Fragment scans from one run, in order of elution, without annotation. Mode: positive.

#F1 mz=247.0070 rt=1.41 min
159.0080 999
187.0032 812
186.9292 544
143.0134 394
171.9050 387
168.9926 354
143.9836 348
140.9961 194
168.9171 193
125.0042 187
90.9024 133
99.0043 102
153.8922 96
189.9193 72

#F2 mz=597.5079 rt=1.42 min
528.4966 999
519.4916 341
529.0007 225
498.4947 172
537.4908 159
529.5035 158
565.9724 157
154.9846 122
566.9505 100
451.4894 83
170.9639 83
545.9530 82
137.9742 72
247.9429 71

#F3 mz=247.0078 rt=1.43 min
159.0085 999
143.9838 601
143.0116 575
187.0027 551
186.9295 444
168.9929 443
125.0026 343
171.9054 322
153.8941 261
168.9182 231
140.9974 173
186.9721 134
90.9025 107
189.9175 93

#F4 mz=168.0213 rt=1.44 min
100.0017 999
101.9986 748
108.0168 632
138.0198 418
102.9972 166
101.0080 137
78.0176 132
87.0198 125
95.0239 121
111.0060 120
100.9919 119
109.0069 108
120.9777 82
152.0021 76

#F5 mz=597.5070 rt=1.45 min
528.4966 999
519.4930 461
507.5035 215
565.9588 149
528.9863 141
529.0130 126
321.9330 93
519.9959 91
520.4963 90
481.4882 88
472.4892 88
538.0120 88
95.0101 75
545.4893 73

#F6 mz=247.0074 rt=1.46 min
159.0084 999
186.9298 759
187.0023 618
143.0130 508
125.0024 299
168.9909 285
171.9050 241
143.9837 208
140.9964 164
168.9162 155
153.8927 139
189.9150 120
90.9034 98
141.0175 64

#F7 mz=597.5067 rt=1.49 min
528.4976 999
519.4973 282
136.9736 202
507.4987 189
498.4966 168
529.0056 155
395.4805 105
404.4959 90
545.9571 87
433.9473 79
171.9930 78
175.9899 69
488.5233 67
330.9540 67

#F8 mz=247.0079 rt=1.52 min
187.0020 999
159.0072 987
186.9290 762
143.0130 649
171.9052 645
125.0017 468
143.9847 444
168.9917 394
90.9031 332
168.9189 296
153.8933 277
140.9972 224
108.9153 150
204.9444 147

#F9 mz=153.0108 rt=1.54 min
97.0069 999
140.9808 451
123.0074 377
78.9965 350
110.0188 262
104.9943 247
109.0121 226
141.0156 220
101.0171 140
141.9882 126
123.9797 109
138.9973 108
108.9858 103
108.9572 66

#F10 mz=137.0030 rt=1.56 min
95.0101 999
86.9920 918
104.0147 549
95.9989 476
116.0067 200
77.9877 161
125.0138 121
86.0048 93
97.0047 92
76.9970 86
85.9897 63
120.0065 61
101.9985 51
129.0112 50

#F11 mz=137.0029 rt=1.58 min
95.0092 999
95.9987 810
86.9920 753
104.0124 204
95.9819 135
125.0157 108
102.9530 81
97.0013 73
77.9878 73
86.0017 71
86.0349 53
71.0072 52
87.9266 50
116.0052 46

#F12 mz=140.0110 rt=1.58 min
97.0084 999
99.0041 432
78.9939 350
80.9910 320
110.0104 289
122.9678 218
124.9663 216
93.9914 171
116.9685 130
77.0164 114
123.9760 111
78.9572 108
107.9643 98
77.9488 92

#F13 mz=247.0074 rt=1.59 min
159.0077 999
187.0026 734
143.9846 587
186.9293 480
168.9925 478
171.9046 361
143.0126 297
153.8945 283
168.9180 248
140.9975 198
90.9032 157
125.0036 151
125.9753 65
99.0027 58

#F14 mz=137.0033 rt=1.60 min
95.9991 999
95.0095 978
86.9919 898
104.0146 526
77.9858 283
86.0015 239
116.0071 150
125.0112 102
76.9947 76
120.9615 60
74.9743 56
105.0047 55
97.0056 53
78.0135 52

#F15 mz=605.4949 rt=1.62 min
170.9581 999
545.4875 792
152.9485 480
188.9694 231
171.9591 126
155.9353 117
545.9909 110
565.9639 101
137.9239 97
575.9894 96
150.9542 90
575.4925 84
172.9523 82
168.9596 71

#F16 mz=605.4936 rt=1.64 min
170.9577 999
545.4889 718
152.9494 425
188.9706 177
155.9360 176
545.9910 145
546.4891 119
137.9243 84
575.4908 80
247.9350 80
566.4874 74
150.9508 74
536.4814 73
544.9954 70

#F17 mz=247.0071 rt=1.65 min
159.0082 999
186.9290 447
187.0017 418
171.9049 355
168.9927 306
143.0101 302
153.8951 289
125.0022 166
143.9849 163
168.9211 127
140.9968 93
125.9750 84
158.9837 82
160.0123 78

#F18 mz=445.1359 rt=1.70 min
445.1325 999
283.0796 134
251.0558 14
301.0916 9
284.0823 9
413.1066 8
165.0494 5

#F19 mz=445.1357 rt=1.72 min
445.1328 999
283.0790 162
301.0863 12
284.0785 12
251.0544 11
265.0728 6
268.1025 5

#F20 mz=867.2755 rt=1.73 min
445.1328 999
446.1366 160
283.0799 105
447.1381 29
545.1462 27

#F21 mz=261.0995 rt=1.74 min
193.0499 999
91.0555 784
165.0548 580
119.0474 566
147.0443 544
175.0411 460
229.0737 443
211.0610 387
149.0233 364
95.0475 327
120.0541 246
135.0460 206
98.0182 192
111.0451 178

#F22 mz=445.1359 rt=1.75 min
445.1346 999
283.0781 141
251.0552 20
185.0430 18
242.9791 17
284.0853 14
271.0364 13
381.0849 13
277.0246 12
120.9970 12
172.9714 11
244.0801 11
247.0151 10
232.0134 10

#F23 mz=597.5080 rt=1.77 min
528.4967 999
519.4836 297
507.4961 214
154.9858 199
565.9702 173
528.9965 104
529.4969 91
545.4872 88
537.4910 80
451.4982 78
528.4401 76
546.0029 71
453.9462 66
321.9233 64

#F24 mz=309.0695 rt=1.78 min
74.9295 999
170.9545 920
188.9662 830
152.9482 827
248.9713 464
230.9568 330
188.9306 205
163.0384 173
248.9322 154
206.9801 140
186.0399 137
154.9866 134
120.9430 130
140.9851 118

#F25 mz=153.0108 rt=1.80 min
97.0076 999
123.0087 539
140.9816 468
141.0166 355
78.9955 286
110.0193 235
108.9889 230
101.0127 201
79.0205 146
88.9909 129
118.0200 119
141.9852 106
122.9686 85
99.0064 76

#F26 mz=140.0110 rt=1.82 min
97.0085 999
99.0000 680
124.9648 372
122.9740 227
78.9944 220
80.9919 158
78.9570 126
88.0045 115
117.0138 102
118.9872 96
109.0153 92
111.0118 87
101.0068 82
108.9718 78

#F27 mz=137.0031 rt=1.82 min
95.9986 999
95.0097 913
86.9929 682
104.0127 342
116.0053 140
77.9876 138
86.0037 132
99.0055 100
108.0072 80
80.0155 65
125.0092 52
89.9694 51
76.9961 45
107.0002 44

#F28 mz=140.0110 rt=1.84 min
97.0075 999
99.0037 331
125.9736 235
124.9648 225
118.9917 140
125.0005 123
122.9709 103
88.9949 96
109.9952 85
80.9895 73
90.9883 73
78.9949 55
126.9681 48
103.9958 44

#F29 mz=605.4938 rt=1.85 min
170.9576 999
545.4889 874
152.9485 449
188.9693 205
155.9355 193
575.4864 181
137.9245 178
545.9919 134
173.9438 127
247.9341 117
546.4891 97
168.9628 69
536.4814 65
565.9636 57

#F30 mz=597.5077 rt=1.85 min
528.4933 999
519.4865 429
537.5002 372
545.9487 225
154.9872 215
565.9745 195
507.5076 170
95.0142 158
247.9361 158
498.4855 155
451.4885 147
520.4934 145
170.9614 143
528.9890 141

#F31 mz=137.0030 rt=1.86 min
95.0087 999
86.9916 867
95.9990 698
104.0134 481
77.9870 278
86.0030 254
87.9930 132
125.0119 115
78.9926 107
76.9971 101
116.0037 93
99.0059 69
107.9892 54
116.9975 48

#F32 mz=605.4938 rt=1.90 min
170.9593 999
545.4888 905
152.9486 634
155.9357 262
188.9695 214
575.4874 173
565.9733 125
545.9913 124
137.9211 110
319.9378 95
153.9493 86
536.4742 84
247.9346 83
173.9479 69

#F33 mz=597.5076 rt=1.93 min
528.4979 999
519.4904 422
528.9988 342
537.5034 159
395.4822 130
498.4925 102
170.9573 75
250.9138 75
566.9402 73
545.5058 72
321.9326 68
529.4929 65
256.9699 64
136.9747 63

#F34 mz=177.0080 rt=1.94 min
95.0091 999
104.0146 479
86.0034 346
96.0062 315
86.9985 162
116.0058 133
117.0053 114
97.0030 100
105.0123 94
87.9983 85
118.0001 69
125.0120 63
108.9964 50
126.0089 44

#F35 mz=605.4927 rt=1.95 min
170.9585 999
545.4866 962
152.9481 789
545.9892 257
155.9368 220
575.4893 178
188.9671 155
137.9215 152
536.4871 131
247.9302 129
546.4918 106
575.9919 105
566.4969 103
453.9432 92

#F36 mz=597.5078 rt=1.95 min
528.4966 999
529.0051 210
519.4874 146
519.9960 128
453.9650 114
152.9487 89
537.4908 87
154.9845 86
136.9744 79
172.9958 79
545.4830 76
507.4983 72
170.9580 69
529.5026 67

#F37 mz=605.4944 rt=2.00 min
170.9581 999
545.4884 744
152.9480 493
575.4899 231
545.9902 228
188.9695 223
155.9365 140
546.4879 129
247.9332 106
536.4857 98
171.9625 94
173.9465 72
453.9467 64
565.9613 64

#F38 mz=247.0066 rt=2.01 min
159.0085 999
187.0027 657
186.9290 553
153.8950 369
168.9180 368
168.9913 348
171.9051 332
143.0104 314
143.9833 243
189.9171 220
140.9963 167
125.0036 136
90.9048 99
171.9785 47

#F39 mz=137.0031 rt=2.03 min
95.0093 999
95.9988 877
86.9934 690
104.0147 491
86.0012 384
77.9845 248
116.0054 180
97.0053 146
125.0149 132
102.9541 105
87.9972 83
103.9824 47
78.9999 47
129.0098 38

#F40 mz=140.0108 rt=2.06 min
97.0074 999
80.9926 471
110.0098 460
99.0025 398
124.9639 382
101.9923 258
78.9959 175
124.9336 157
117.0121 151
125.0037 151
125.9797 142
119.0121 141
125.9624 126
81.0171 125

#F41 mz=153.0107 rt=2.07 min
97.0079 999
104.9934 267
140.9802 207
101.0144 171
122.9690 164
78.9954 159
118.0164 158
110.0186 150
141.0166 149
123.0092 141
109.0112 138
108.9903 97
141.9868 92
106.9935 82

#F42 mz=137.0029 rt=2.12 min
95.0094 999
86.9930 758
95.9992 626
104.0153 438
86.0035 170
77.9876 138
96.9989 83
125.0125 81
76.9981 60
116.0045 49
119.9216 33
87.0379 24
92.9879 24

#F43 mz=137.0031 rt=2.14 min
86.9929 999
95.0092 996
95.9993 979
86.0038 577
104.0150 421
77.9876 272
116.0066 146
97.0055 136
87.9966 114
108.0108 90
99.0062 62
90.9864 45
90.0065 42
109.9878 31

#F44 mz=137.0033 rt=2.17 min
95.0087 999
95.9988 962
86.9919 690
104.0147 635
86.0012 236
125.0112 190
77.9872 155
76.9956 121
116.0072 98
87.9963 52
87.9253 45
108.0058 40
107.9928 39
90.0013 33

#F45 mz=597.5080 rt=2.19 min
528.4961 999
528.9966 350
565.9651 223
519.4866 206
507.5015 186
154.9846 164
172.9961 161
537.5056 126
498.4966 105
136.9727 92
395.4865 87
152.9472 85
519.9943 84
168.9810 78

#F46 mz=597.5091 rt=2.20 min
528.4977 999
519.4914 348
528.9985 270
537.5134 175
565.9665 158
454.9277 102
451.4959 101
498.5031 100
507.5043 98
154.9857 97
136.9720 91
529.4682 82
545.9759 73
442.4875 68

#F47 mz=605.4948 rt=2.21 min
170.9586 999
545.4869 695
152.9489 504
575.4915 349
155.9342 288
545.9868 225
173.9470 183
137.9235 179
188.9678 179
168.9609 105
489.4797 102
565.9635 89
172.9506 88
566.4842 87

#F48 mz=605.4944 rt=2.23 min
170.9580 999
545.4843 678
152.9480 356
155.9335 306
545.9880 248
137.9247 164
575.4963 157
565.9673 135
188.9701 116
168.9629 115
173.9441 102
527.4785 90
247.9420 89
453.9533 85

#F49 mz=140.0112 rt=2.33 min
97.0070 999
99.0022 719
78.9961 319
119.0160 155
110.0089 151
131.9950 145
124.9638 121
108.9670 114
120.0019 113
89.9966 112
117.0125 85
117.0014 84
80.9935 83
132.9683 81

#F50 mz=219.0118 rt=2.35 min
159.0074 999
140.9984 253
143.9845 244
158.9575 134
219.0084 130
99.0029 84
125.9724 82
79.0187 73
97.0035 61
161.0117 56
212.0225 53
163.9956 44
144.9618 43
145.9826 36

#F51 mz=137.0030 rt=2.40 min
95.0096 999
86.9925 744
95.9994 564
104.0147 544
86.0022 249
77.9863 164
116.0064 138
97.0042 71
87.9953 57
99.0058 54
77.9625 37
76.9976 36
109.9873 25
79.0091 21

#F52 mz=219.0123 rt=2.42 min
159.0085 999
143.9853 568
140.9996 180
219.0110 180
99.0013 156
125.9747 107
158.9569 106
143.9300 102
97.0086 80
122.9860 60
120.9838 51
145.9810 45
152.9668 40
115.0195 36

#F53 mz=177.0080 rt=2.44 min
95.0095 999
104.0150 449
86.0021 356
96.0065 261
116.0059 220
86.9944 165
117.0031 137
125.0113 137
97.0047 99
118.0026 91
105.0110 88
147.0056 86
126.0109 63
146.0091 60

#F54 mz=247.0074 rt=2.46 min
159.0071 999
187.0037 932
186.9286 891
153.8950 587
171.9055 574
143.0132 504
140.9969 500
143.9840 409
168.9910 390
168.9184 299
90.9048 237
124.9997 190
189.9147 172
204.9387 118

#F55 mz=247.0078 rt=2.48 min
159.0079 999
186.9278 760
187.0026 754
171.9065 653
153.8952 511
168.9923 461
143.9837 459
143.0130 401
168.9172 286
125.0021 253
90.9033 235
189.9151 223
140.9954 135
204.9375 109

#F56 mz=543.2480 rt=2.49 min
179.0712 999
311.1464 787
177.0530 754
121.1004 617
169.1249 569
93.0727 487
81.0686 405
149.0944 403
123.1180 340
122.1069 325
107.0861 287
175.0438 236
312.1553 212
293.1391 206

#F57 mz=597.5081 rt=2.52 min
528.5003 999
537.5046 231
528.9904 178
451.4914 149
519.4932 141
152.9523 112
545.9443 100
170.9641 91
565.9625 91
523.9263 74
188.9773 71
136.9755 68
282.0754 67
154.9871 65

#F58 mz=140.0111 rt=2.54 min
99.0011 999
97.0074 951
101.9919 605
124.9641 510
110.0090 428
108.9669 395
117.0133 377
78.9936 341
120.9886 312
78.9826 267
76.9598 249
80.9929 217
106.9896 211
126.9809 202

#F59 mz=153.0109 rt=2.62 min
97.0080 999
78.9956 345
118.0173 341
141.0155 329
140.9821 298
79.0208 240
123.0107 234
110.0207 227
104.9975 194
96.9906 130
141.9958 108
108.9892 106
77.0058 105
92.0089 97

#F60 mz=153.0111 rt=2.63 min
97.0089 999
141.0171 553
140.9803 488
109.0113 471
110.0190 324
123.0099 264
78.9957 256
90.9454 152
74.9276 144
150.9630 140
118.0164 137
79.0200 135
141.9736 107
88.9906 103

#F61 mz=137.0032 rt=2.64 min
95.0092 999
86.9918 842
95.9996 544
104.0136 386
116.0061 288
87.9962 160
86.0013 153
77.9849 139
116.9954 65
108.0103 52
86.9674 51
75.0920 51
78.0673 48
77.9373 40

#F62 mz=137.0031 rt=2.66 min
95.0089 999
86.9929 782
95.9991 614
104.0147 454
116.0061 210
77.9863 180
86.0018 137
125.0097 64
87.9260 60
108.0128 46
117.0017 45
102.9514 43
107.9905 39
120.9610 35

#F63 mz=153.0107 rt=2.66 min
97.0072 999
78.9961 419
110.0184 227
141.0157 220
140.9815 217
118.0157 201
104.9975 199
90.9471 154
74.9302 151
101.0148 148
108.9903 125
90.9788 117
132.0124 107
141.9899 106

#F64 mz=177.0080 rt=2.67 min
95.0096 999
104.0147 500
96.0053 349
86.0020 274
116.0067 229
86.9947 142
117.0032 141
118.0005 130
147.0052 122
97.0048 109
105.0122 100
125.0119 99
126.0096 83
146.0096 65

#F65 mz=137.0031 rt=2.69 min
86.9927 999
95.0082 833
95.9988 702
104.0137 397
77.9865 369
116.0077 258
86.0010 172
97.0057 150
87.9287 130
107.0027 64
118.9469 64
76.9989 61
103.9903 55
100.9928 46

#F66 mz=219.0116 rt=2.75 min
159.0086 999
143.9846 427
143.9265 232
158.9558 217
140.9975 148
200.9966 110
105.0665 90
142.9803 76
194.9888 74
219.0111 69
92.0596 62
160.0133 62
145.9737 59
162.0042 56

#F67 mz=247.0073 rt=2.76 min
159.0083 999
187.0027 713
186.9287 583
171.9041 487
143.0135 342
143.9836 301
168.9910 253
125.0005 252
168.9184 227
153.8950 158
189.9132 131
90.9037 108
140.9973 87
204.9405 50

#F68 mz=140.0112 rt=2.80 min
99.0028 999
124.9664 371
97.0074 308
78.9962 281
125.9744 199
80.9929 185
88.0008 172
101.9950 155
78.9548 146
108.0103 126
124.9999 121
96.0086 120
88.9901 119
140.0150 109

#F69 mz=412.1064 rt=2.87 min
239.1085 999
262.0675 989
257.1163 735
98.9755 719
195.0001 660
176.9908 634
253.0629 600
151.0393 534
223.0527 381
407.1469 379
166.0475 276
134.9973 252
331.0832 222
116.9859 222

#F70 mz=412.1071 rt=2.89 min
257.1163 999
239.1064 914
262.0696 868
194.9997 753
253.0650 580
176.9907 573
98.9751 528
151.0394 465
116.9863 271
134.9980 263
407.1514 256
223.0522 251
258.1247 245
166.0463 238

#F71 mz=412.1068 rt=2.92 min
239.1143 999
116.9827 636
176.9892 632
98.9752 599
257.1173 482
262.0651 481
215.9839 459
194.9987 457
151.0407 324
389.1366 305
166.0499 269
407.1441 257
229.1330 252
120.0529 225

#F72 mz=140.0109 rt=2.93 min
99.0043 999
97.0061 924
125.9727 308
111.9563 227
125.0043 209
131.9929 190
93.9748 143
106.9654 133
126.9796 120
79.0103 94
78.9952 92
87.9984 69

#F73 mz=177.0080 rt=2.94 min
95.0091 999
86.0028 381
96.0058 306
104.0143 281
116.0065 221
117.0046 134
87.0010 126
97.0032 124
126.0093 123
118.0002 97
146.0080 79
105.0113 76
125.0122 59
87.9982 48

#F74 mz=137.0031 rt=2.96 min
86.9926 999
95.9990 799
95.0091 741
104.0151 529
86.0026 208
77.9874 171
116.0069 122
76.9959 100
97.0052 76
125.0128 69
87.9983 59
108.0097 56
107.0019 53
99.0041 44

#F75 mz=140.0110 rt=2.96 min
97.0068 999
99.0036 907
101.9918 254
124.9653 250
117.0147 217
125.9718 187
88.9890 156
80.9901 128
113.0176 117
88.9620 117
103.9905 117
97.9958 114
118.9954 112
109.0121 106

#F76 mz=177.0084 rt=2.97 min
95.0088 999
104.0145 525
96.0049 337
86.0028 259
116.0064 215
105.0141 198
86.9952 196
117.0046 179
125.0115 146
108.9957 116
126.0107 110
97.0046 100
107.0001 90
147.0059 81

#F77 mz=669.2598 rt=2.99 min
79.0201 999
499.1963 376
483.2032 329
517.2125 306
575.2519 291
485.1798 253
421.1664 220
497.2184 190
171.0807 189
185.0954 183
375.1571 174
407.1505 173
449.1586 173
465.1925 173

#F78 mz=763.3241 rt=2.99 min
155.0681 999
565.2322 543
547.2208 501
331.1311 429
165.0917 369
469.1924 366
489.2136 362
255.1021 358
191.0766 354
433.1832 345
529.2167 338
515.1947 330
427.1759 293
391.1525 292

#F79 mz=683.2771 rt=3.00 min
79.0196 999
155.0715 617
95.0489 403
499.1982 384
481.1860 297
411.1810 251
453.1952 199
393.1681 198
463.1760 196
449.1602 194
421.1634 185
431.1473 183
179.0723 157
161.0607 144

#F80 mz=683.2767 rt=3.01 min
79.0201 999
481.1864 310
499.1962 261
95.0487 236
517.2146 225
421.1645 202
155.0707 199
471.2020 199
453.1942 191
375.1565 185
439.1756 168
403.1517 118
371.1314 107
435.1909 106

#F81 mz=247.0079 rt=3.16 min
159.0083 999
187.0024 499
186.9298 473
171.9052 335
143.0128 295
143.9850 260
168.9918 253
168.9175 248
153.8938 234
189.9163 208
140.9980 205
90.9041 201
125.9728 131
204.9362 114

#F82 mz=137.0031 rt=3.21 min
86.9926 999
95.9989 817
95.0086 737
86.0029 426
104.0147 410
77.9877 342
116.0063 142
97.0014 76
87.9974 66
107.9917 55
120.9624 54
78.0105 53
125.0135 49
78.9936 41

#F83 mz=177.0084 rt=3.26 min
95.0093 999
104.0143 507
86.0032 379
116.0065 322
96.0063 232
105.0131 220
97.0038 180
86.9942 107
118.0000 84
117.0051 83
126.0090 81
87.9981 79
147.0066 72
77.9904 65

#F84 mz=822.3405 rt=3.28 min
279.0395 999
395.0892 664
557.1058 590
83.0482 489
107.0859 426
553.3915 405
319.0330 390
335.0310 373
137.1333 373
261.0307 370
161.1333 337
123.1156 327
189.0085 299
535.3791 279

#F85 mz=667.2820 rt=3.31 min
79.0205 999
483.2042 752
465.1921 504
95.0499 451
405.1637 310
501.2158 300
155.0708 271
423.1829 270
195.1046 205
231.1050 183
387.1554 181
455.2054 176
171.0845 151
466.1987 147

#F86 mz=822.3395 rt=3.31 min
279.0406 999
395.0908 494
557.1134 421
189.0087 398
553.3946 352
453.3348 328
437.1018 321
535.3787 298
137.1342 279
159.1194 279
203.0221 275
135.0821 250
149.1337 246
435.3268 243

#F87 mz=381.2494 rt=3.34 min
79.0199 999
267.2132 329
227.1807 184
285.2213 148
163.1095 133
133.1052 120
197.1336 105
119.0828 95
171.1185 91
257.2305 88
185.1467 64
97.0650 63
215.1892 62
184.1276 61

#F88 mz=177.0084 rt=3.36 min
95.0097 999
104.0143 390
86.0025 346
96.0036 269
86.9966 189
117.0038 175
116.0061 136
105.0120 135
87.9947 100
126.0113 90
125.0074 80
77.9882 66
78.9906 66
117.9997 65

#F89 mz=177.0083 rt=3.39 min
95.0099 999
104.0151 702
86.0027 448
96.0077 299
116.0058 208
87.9964 172
97.0049 154
86.9970 141
118.0008 120
125.0119 108
108.9961 95
105.0122 94
147.0063 69
117.0056 67

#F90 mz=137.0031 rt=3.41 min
95.0088 999
104.0145 606
95.9985 575
86.9922 560
77.9873 191
86.0015 160
116.0051 148
87.9268 58
108.9951 45
108.0098 45
76.9979 44
97.0031 38
99.0042 34
77.9609 33

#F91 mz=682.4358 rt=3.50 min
287.2008 999
315.1967 321
333.2061 268
205.1227 252
288.2033 175
135.1180 117
350.2321 117
179.1082 99
121.1024 97
139.0784 90
297.1846 85
153.0916 83
191.1062 69
107.0865 57

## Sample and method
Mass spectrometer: Maxis II HD Bruker q-TOF
Study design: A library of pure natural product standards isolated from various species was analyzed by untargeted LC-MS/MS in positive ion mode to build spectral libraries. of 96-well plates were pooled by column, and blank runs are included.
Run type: standard
Project: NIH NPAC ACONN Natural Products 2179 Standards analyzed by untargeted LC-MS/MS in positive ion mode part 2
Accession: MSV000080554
